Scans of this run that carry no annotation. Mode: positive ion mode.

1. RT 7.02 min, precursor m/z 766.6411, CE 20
+ (0-10%):
147.1172 185.1613 283.1732
++ (10-30%):
121.1019 123.1196 135.1148 135.1220 137.1296 137.1420 151.0679 152.0858 161.1335 175.0786 177.0887 177.1589 187.1474 189.1049 191.1736 203.1039 203.1743 204.1103 220.1517 229.1355 229.1982 241.1262 299.2023 381.3523 749.5799
+++ (30-70%):
107.0835 149.1366 163.1472 189.0928 191.1071 217.1094 217.1250
++++ (70-100%):
151.0757

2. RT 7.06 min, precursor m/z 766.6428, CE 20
++ (10-30%):
109.1057 119.0832 123.1227 159.1149 162.1350 177.1528 177.1693 189.1648 190.1685 192.1035 201.1610 203.1082 203.1781 205.1246 285.1827 325.2197 749.6009
+++ (30-70%):
107.0859 109.0972 121.1014 135.1136 135.1228 137.1327 149.1370 152.0787 163.1515 175.1516 189.0840 189.0967 215.1031 215.1752 217.1153 217.1257 231.2128
++++ (70-100%):
151.0744 191.1057

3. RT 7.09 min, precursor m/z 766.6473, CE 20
+ (0-10%):
113.1010 175.0761 179.1102 229.1178 325.2188
++ (10-30%):
107.0856 123.1220 133.1019 135.1133 135.1213 137.1322 147.1182 149.1315 151.1557 152.0789 175.1394 175.1536 189.0920 190.1007 203.1146 271.1639 284.1769 299.2000 342.3263 415.3020 748.6601 749.6065 750.6191
+++ (30-70%):
109.1046 121.1023 123.1123 177.1646 191.1103 217.1225
++++ (70-100%):
151.0753 243.1459

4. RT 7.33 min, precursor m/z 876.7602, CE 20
+ (0-10%):
189.1285 255.2457 283.2288 295.1853 533.3931 535.4140 604.4673 604.5002 605.4989 605.6166 876.7534
++ (10-30%):
284.2665 533.4191 534.4216 603.4795 603.5048
++++ (70-100%):
283.2614

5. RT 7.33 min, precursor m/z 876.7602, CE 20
+ (0-10%):
173.0980 255.2219 534.4339 534.4744 579.9921 603.5234
++ (10-30%):
284.2650 533.4159 533.4386 603.4902 604.4994
++++ (70-100%):
283.2616

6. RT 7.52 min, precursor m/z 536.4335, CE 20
++ (10-30%):
123.1200 135.1195 147.1141 159.1199 172.1276 185.1328 199.1510 361.2742 536.4372
+++ (30-70%):
107.0862 109.0993 119.0815 121.1010 131.0873 133.1035 137.1276 143.0916 146.1049 157.1026 161.1338 173.1266 175.1481 177.1664 182.1034 183.1217 194.1131 197.1338 211.1546 239.1726 241.1927 265.1935 321.2299 444.3744
++++ (70-100%):
105.0687 119.0896 145.1031

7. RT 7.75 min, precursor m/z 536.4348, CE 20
++ (10-30%):
109.0966 117.0678 131.0873 137.1349 145.1008 169.0884 183.1239 185.1339 197.1373 199.1515 209.1281 235.1521 243.2071 255.2025 445.3623
+++ (30-70%):
105.0723 107.0844 121.1013 133.1037 147.1188 157.1009 169.0997 171.1174 173.1274 187.1451 189.1645 195.1161 209.1359 211.1532 237.1597 269.2083 444.3859 536.4425
++++ (70-100%):
119.0863 143.0849 177.1528

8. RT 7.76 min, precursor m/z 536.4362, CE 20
++ (10-30%):
121.0999 137.1321 145.1061 173.1260 173.1405 174.1421 185.1349 189.1676 201.1606 211.1534 226.1754 227.1737 291.2113 441.3392 445.3687
+++ (30-70%):
105.0713 109.1006 120.0947 133.1026 143.0845 156.0935 159.1167 169.1047 175.1466 177.1645 183.1152 188.1457 197.1327 211.1440 239.1789 281.2118 536.4318
++++ (70-100%):
119.0819 157.0997 171.1155 444.3680

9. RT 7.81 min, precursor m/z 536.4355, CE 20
++ (10-30%):
105.0676 107.0929 121.0993 123.1213 171.1144 173.1371 187.1380 187.1473 199.1511 203.1797 213.1659 235.1487 246.1304 249.1617 249.1726 265.1879 267.2046 277.1930 444.3604 445.3738
+++ (30-70%):
107.0854 119.0817 119.0921 121.1043 133.1041 143.0872 145.1013 157.1044 161.1315 177.1642 183.1140 185.1305 197.1321 239.1862 444.3811
++++ (70-100%):
189.1602

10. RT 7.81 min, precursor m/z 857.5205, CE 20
+ (0-10%):
121.1061 175.9679 244.0466 246.0380 247.0548 310.0091 310.0229 312.0105 313.1035 314.0931 314.1133 379.0910 381.1606 480.2235 515.2064 529.2022 583.3473 651.3191 772.5986 855.4977 855.5365
++++ (70-100%):
857.5181

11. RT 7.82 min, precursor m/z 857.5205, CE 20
+ (0-10%):
174.9693 177.9689 231.7583 244.0425 246.0412 310.0155 312.0151 312.1004 313.0813 314.1137 380.0619 380.0859 381.0615 573.3435 582.0372 711.6794 838.6463 839.4957 855.4542 855.5070 855.5395
++++ (70-100%):
857.5251

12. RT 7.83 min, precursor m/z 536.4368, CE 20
++ (10-30%):
111.1131 156.0985 159.1110 162.1359 169.1030 171.0950 175.1489 209.2213
+++ (30-70%):
107.0863 109.1010 121.0995 133.0974 145.0993 147.1137 147.1216 149.1316 156.0887 161.1295 161.1364 171.1177 173.1319 177.1612 185.1377 187.1525 195.1140 197.1299 241.1904 250.1752 305.2285 323.2766 346.2686 444.3542 444.3771
++++ (70-100%):
119.0840 143.0750 225.1512

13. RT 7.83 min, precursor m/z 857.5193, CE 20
+ (0-10%):
177.9799 188.9576 204.1078 244.0344 245.0481 246.0141 246.0345 294.9694 310.0160 311.9893 313.0845 314.0983 380.0531 381.0816 447.1399 448.1395 461.1761 692.1472 841.7536 854.3433
++ (10-30%):
855.5221
++++ (70-100%):
857.5251

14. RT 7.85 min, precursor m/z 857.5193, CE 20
+ (0-10%):
177.9805 244.0373 246.0256 246.0444 283.1918 309.9987 310.0088 312.0034 312.0357 312.0938 312.1111 314.0962 314.1174 315.1188 352.1546 379.0558 386.2871 501.1478 505.6006 517.2089 613.0100 646.1193 719.4577 761.4374 771.6026 855.5126 855.5561
++++ (70-100%):
857.5196

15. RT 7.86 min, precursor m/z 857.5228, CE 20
+ (0-10%):
177.9698 244.0428 246.0344 246.0475 247.0438 272.1895 310.0173 312.0100 312.0893 313.0946 314.0921 448.2003 772.5676 791.1647 854.4318 854.5142
++ (10-30%):
855.5199
++++ (70-100%):
857.5232

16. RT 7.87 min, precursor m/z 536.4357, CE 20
++ (10-30%):
119.0853 120.0934 123.1171 131.0792 133.0996 146.1056 148.1220 156.0870 161.1245 173.1314 177.1655 183.1177 193.1048 197.1225 198.1424 201.2023 209.1303 213.1588 261.1750 267.2055 308.2422 321.2480 323.2684 331.2356 356.2607 444.3676 444.3880
+++ (30-70%):
105.0660 107.0849 145.1046 147.1172 157.1019 159.1197 169.0972 411.3024
++++ (70-100%):
171.1186

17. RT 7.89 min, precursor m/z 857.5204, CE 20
+ (0-10%):
177.9706 189.1618 203.1149 211.2181 242.2383 244.0273 244.0423 246.0275 246.0410 295.0743 310.0103 313.9015 355.0333 393.1155 396.8740 447.1506 530.0353 653.3266 667.4317 709.4213 855.5027
++ (10-30%):
855.5372
++++ (70-100%):
857.5256

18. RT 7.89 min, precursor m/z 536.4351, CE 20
++ (10-30%):
109.1007 117.0583 133.1074 135.1134 143.0841 149.1274 177.1628 185.1297 196.1285 197.1297 197.1396 199.1428 209.1272 269.2218 293.2350 323.2707 339.2894 413.3263
+++ (30-70%):
119.0831 121.1001 129.0733 131.0844 137.1347 145.1014 147.1161 158.1077 159.1079 159.1194 171.1224 173.1375 187.1535 211.1488 239.1762 263.1815
++++ (70-100%):
175.1456 444.4026

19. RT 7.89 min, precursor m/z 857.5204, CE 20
+ (0-10%):
244.0387 244.1394 245.0487 246.0302 310.0139 312.0107 314.0312 314.0989 379.1432 380.1682 381.1670 407.2982 508.6070 515.2016 516.1912 597.2515 629.1131 690.9133 837.5231 855.5038
++++ (70-100%):
857.5255

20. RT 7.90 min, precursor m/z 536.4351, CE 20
++ (10-30%):
109.1010 109.1083 123.1147 142.0706 158.1202 167.0920 171.1189 171.1308 172.1228 185.1383 186.1319 188.7920 195.1180 209.1241 209.1323 210.1417 211.1460 213.1737 237.1217 251.1728 293.2192 429.3537 444.3766
+++ (30-70%):
121.1022 133.1008 135.1101 145.1023 147.1186 157.0979 157.1069 161.1292 169.1006 173.1316 249.1644
++++ (70-100%):
119.0870 334.2453

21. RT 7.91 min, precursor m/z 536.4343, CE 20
++ (10-30%):
105.0744 107.0868 121.1047 147.1164 159.1197 161.1287 171.1232 175.1483 175.1570 177.1728 182.1106 184.1234 185.1293 185.1400 197.1265 199.1435 200.1462 207.1152 211.1510 212.1538 225.1633 227.1846 239.1879 247.1382 261.1558 536.4306
+++ (30-70%):
109.1003 133.1003 135.1135 157.0970 183.1112 186.1378 223.1479
++++ (70-100%):
119.0828 145.1014 171.1057

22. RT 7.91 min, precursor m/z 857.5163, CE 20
+ (0-10%):
175.9787 203.1080 205.1120 244.0187 244.0403 246.0395 310.0239 312.0109 312.1081 313.0791 314.1037 317.8705 380.0724 380.1481 381.1399 381.1588 447.2175 447.2516 461.1432 463.7323 500.4412 502.1653 514.1701 514.2411 515.1725 518.2906 539.7267 601.3899 652.3524 654.3321 673.6043 677.4597 838.4841 855.4963 855.5357
++++ (70-100%):
857.5217

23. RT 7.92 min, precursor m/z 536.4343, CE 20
++ (10-30%):
109.1026 121.0997 137.1303 147.1189 149.1310 156.0410 177.1600 185.1413 203.1816 210.1463 211.1506 213.1704 223.1595 261.1635 279.2106 281.2145 282.2353 308.2635 444.3978 445.3604
+++ (30-70%):
119.0853 143.0823 145.0984 171.1182 175.1481 199.1441 207.1063 215.1755 222.1337 255.2169 444.3645
++++ (70-100%):
105.0713 157.1066 159.1135 185.1232 241.1931

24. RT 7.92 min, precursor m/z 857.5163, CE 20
+ (0-10%):
157.1030 203.0945 203.1058 225.1787 244.0403 245.0249 246.0182 246.0360 246.0476 260.0268 299.0854 310.0056 310.0290 311.0956 312.0123 312.1158 313.0276 324.3574 337.7997 339.2397 380.0766 460.1604 482.7213 516.2330 517.1213 564.6915 571.4498 700.9550 719.3859 729.7059 831.6033 839.5015 855.4078 855.5516
++ (10-30%):
855.5054
++++ (70-100%):
857.5145

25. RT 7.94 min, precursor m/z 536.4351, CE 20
++ (10-30%):
177.1697 222.2094
+++ (30-70%):
105.0720 105.0787 107.0858 119.0763 121.0983 121.1059 123.1149 143.0875 145.0947 147.1268 149.1287 173.1307 179.0874 197.1350 209.1281 209.1416 210.1430 221.1193 227.1804 229.1977 265.1795 294.2352 399.2953 445.3319
++++ (70-100%):
119.0866 133.1029 145.1087 147.1165 158.1090 161.1350 169.0963 194.1124 444.3884 445.4075

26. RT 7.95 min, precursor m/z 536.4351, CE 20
++ (10-30%):
107.0859 134.1071 149.1428 161.1234 179.0968 181.0957 188.1499 196.1310 223.1500 231.1241 239.1752 239.1858 244.2048 293.2288 331.2362 429.3351 536.4352
+++ (30-70%):
131.0790 137.1251 145.1021 157.1065 159.1130 169.1037 171.1194 177.1613 177.1689 183.1223 185.1239 197.1348 199.1380 225.1608 227.1826 232.1268 444.3949
++++ (70-100%):
119.0867 121.0993

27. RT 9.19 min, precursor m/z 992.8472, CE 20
++ (10-30%):
107.0824 109.1008 121.0956 121.1013 133.1029 135.1172 145.1048 149.1314 161.1317 163.1521 173.1356 175.1432 179.1791 189.1604 191.1009 191.1860 203.1847 217.1941 229.1270 230.1181 231.2054 243.2128 253.1160 269.1532 311.2624 391.2522 463.4207 473.3290 598.4980 747.5832
+++ (30-70%):
159.1208 177.1565 201.1724 217.1235 747.6210
++++ (70-100%):
151.0764

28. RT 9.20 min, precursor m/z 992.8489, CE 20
+ (0-10%):
135.1067 137.1346 189.0821 189.1662 190.1688 203.1789 217.1263 217.1867 229.1287 229.2013 285.2657
++ (10-30%):
107.0801 107.0858 109.0986 109.1068 121.0916 121.0990 122.0966 135.1165 149.1274 149.1350 152.0780 163.1411 173.1310 175.1514 191.1069 191.1775 205.1215 215.1851 254.1984 271.2463 667.5406 747.5991 747.6306 748.6138
++++ (70-100%):
151.0777

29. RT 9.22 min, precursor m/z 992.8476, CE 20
++ (10-30%):
107.0846 109.1082 121.1033 123.1154 123.1253 133.1031 135.1106 135.1189 147.1135 147.1207 149.1353 157.1026 161.1305 163.1500 175.1523 177.1647 187.1525 201.1656 203.1787 215.1841 217.1199 217.1944 241.1099 241.1915 243.1450 245.2290 748.6052 749.6151 992.8467
+++ (30-70%):
109.0984 137.1297 189.1740 203.1091 747.6017 747.6349
++++ (70-100%):
151.0751

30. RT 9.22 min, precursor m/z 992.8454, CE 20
++ (10-30%):
105.0651 107.0897 110.1042 121.1016 135.1151 137.1301 145.0986 147.1196 161.1360 163.1507 170.1061 175.1498 177.1663 185.1266 187.1502 189.1658 191.1068 191.1768 201.1612 203.1800 205.1266 213.1612 215.1801 227.1733 231.2111 241.2015 295.1687 454.0033 473.3375 640.5161
+++ (30-70%):
109.1053 149.1315 151.0679 748.5963
++++ (70-100%):
151.0753 747.6156

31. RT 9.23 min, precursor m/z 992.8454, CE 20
+ (0-10%):
131.0859 137.1297 203.1088 245.2323 325.3004
++ (10-30%):
107.0830 121.1015 124.1216 135.1094 135.1165 136.0784 147.1158 159.1174 163.1524 175.1510 177.1605 189.1542 189.1658 191.1093 213.1654 215.1806 217.1306 257.2157 271.2324 283.2379 463.4190 475.4319
+++ (30-70%):
109.1031 123.1156 145.0980 149.1323 161.1325 171.1170 748.6216
++++ (70-100%):
151.0776 747.6010

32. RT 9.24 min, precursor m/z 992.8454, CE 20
++ (10-30%):
119.0829 121.1034 123.1156 123.1228 134.0435 135.1192 137.0555 147.1173 152.0755 161.1314 163.1517 175.1521 177.0914 177.1687 189.1598 201.1590 203.1738 204.1807 215.1850 217.1800 239.1680 243.2085 257.2247 324.2718 325.2998 365.2326 407.3653 747.5730 747.6319
+++ (30-70%):
109.1004 149.1325 191.1078 199.1570 747.6040 748.6179
++++ (70-100%):
151.0752

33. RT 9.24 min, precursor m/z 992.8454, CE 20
++ (10-30%):
119.0893 133.1015 149.1221 152.0774 161.1305 163.1470 175.1512 177.1646 187.1461 189.1597 201.1539 215.1845 217.1947 229.1256 231.1354 231.2098 241.1967 259.2518 271.2359 419.2391 459.3183 597.4237 598.4575 749.6047
+++ (30-70%):
109.1012 121.1005 123.1115 135.1186 147.1119 149.1358 173.1301 203.1800 257.2221 748.6210
++++ (70-100%):
151.0750 747.6052

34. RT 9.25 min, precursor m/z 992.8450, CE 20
++ (10-30%):
107.0843 109.0970 121.1005 121.1083 133.1040 147.1178 152.0792 161.1343 163.1493 165.1583 173.1365 175.1422 175.1524 177.1599 187.1467 189.1645 191.1097 199.1471 201.1548 204.1836 205.1174 215.1885 217.1978 229.1911 242.1513 255.2022 257.2228 283.2406 426.3882 747.6218 748.6073
+++ (30-70%):
135.1133 149.1303 229.1242 747.5980
++++ (70-100%):
151.0757

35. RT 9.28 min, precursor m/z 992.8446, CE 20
+ (0-10%):
173.1279 189.0901 216.1072 229.1947 283.2392 365.3232
++ (10-30%):
109.0998 111.1200 121.1083 123.1153 133.1040 135.1165 137.1289 145.1084 149.1291 152.0770 161.1358 163.1389 163.1537 175.1493 177.1650 189.1672 201.1683 211.1127 213.1599 217.1946 229.1276 243.2133 259.1781 269.2229 271.2366
+++ (30-70%):
121.1004 191.1104 747.6120 748.6030
++++ (70-100%):
151.0755

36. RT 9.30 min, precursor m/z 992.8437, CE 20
+ (0-10%):
109.0993 119.0864 133.0993 135.1120 145.0983 152.0752 159.1169 161.1349 173.1281 175.1508 177.0893 187.1412 189.0832 189.0960 189.1704 191.1047 213.1689 217.1210 227.1836 229.1966 231.2153 255.2251 325.2919 748.5828 748.6259
++ (10-30%):
109.1061 121.1026 123.1145 135.1190 147.1188 149.1313 215.0981 229.1282 529.3991 747.6131
++++ (70-100%):
151.0771

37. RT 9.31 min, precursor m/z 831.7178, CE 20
+ (0-10%):
152.0794 165.0930 167.0648 177.1031 205.1145 400.3783 416.3515 431.3551
++ (10-30%):
177.0882 191.1065 205.1250 397.3448 415.3784 416.3756 831.7199
+++ (30-70%):
415.3527
++++ (70-100%):
151.0732

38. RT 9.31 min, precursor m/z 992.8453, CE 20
+ (0-10%):
161.1292 164.1576 187.1509 215.1767
++ (10-30%):
105.0620 107.0838 109.1031 121.0982 121.1062 135.1167 145.0920 149.1422 152.0785 163.1458 177.0899 177.1676 178.1552 189.1642 203.1850 211.1252 213.1622 217.1903 229.1982 245.2243 299.2568 366.3344 624.4707 665.5269 992.8574
+++ (30-70%):
123.1161 149.1356 229.1215 243.2043 747.6057 748.6143
++++ (70-100%):
151.0745

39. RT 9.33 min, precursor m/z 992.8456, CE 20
+ (0-10%):
137.1356 161.1437 177.1678 191.1842 217.1267 229.1952 257.1964 357.2316
++ (10-30%):
107.0884 109.1004 121.0919 135.1197 147.1213 149.1312 159.1135 161.1312 163.1495 187.1526 189.1657 191.0997 203.1002 203.1791 205.1243 231.2134 269.1561 337.2816 349.2813 365.3389 747.6147 749.6074
+++ (30-70%):
121.1013 123.1134 229.1241 597.4128 748.6150
++++ (70-100%):
151.0767

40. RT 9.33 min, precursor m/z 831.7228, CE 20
+ (0-10%):
152.0738 152.0818 162.0672 167.0713 168.0713 176.1196 178.0967 179.1055 189.1241 207.1158 219.9181 299.1305 306.2443 331.2749 387.3658 400.3618 400.3778 433.3415 565.4065 829.7415
++ (10-30%):
151.0701 187.1114 219.1293 219.1406 401.3849 417.3634 431.3424 432.3598
+++ (30-70%):
177.0890 191.1061 205.1221 415.3430 416.3603 831.7274
++++ (70-100%):
151.0783 415.3654

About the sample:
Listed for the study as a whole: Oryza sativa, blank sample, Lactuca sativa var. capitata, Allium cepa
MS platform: Waters Xevo G2 Q-Tof
This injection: organism: Cichorium endivia; tissue: leaf, stem; growth med: soil (promix and vermiculite)
Study: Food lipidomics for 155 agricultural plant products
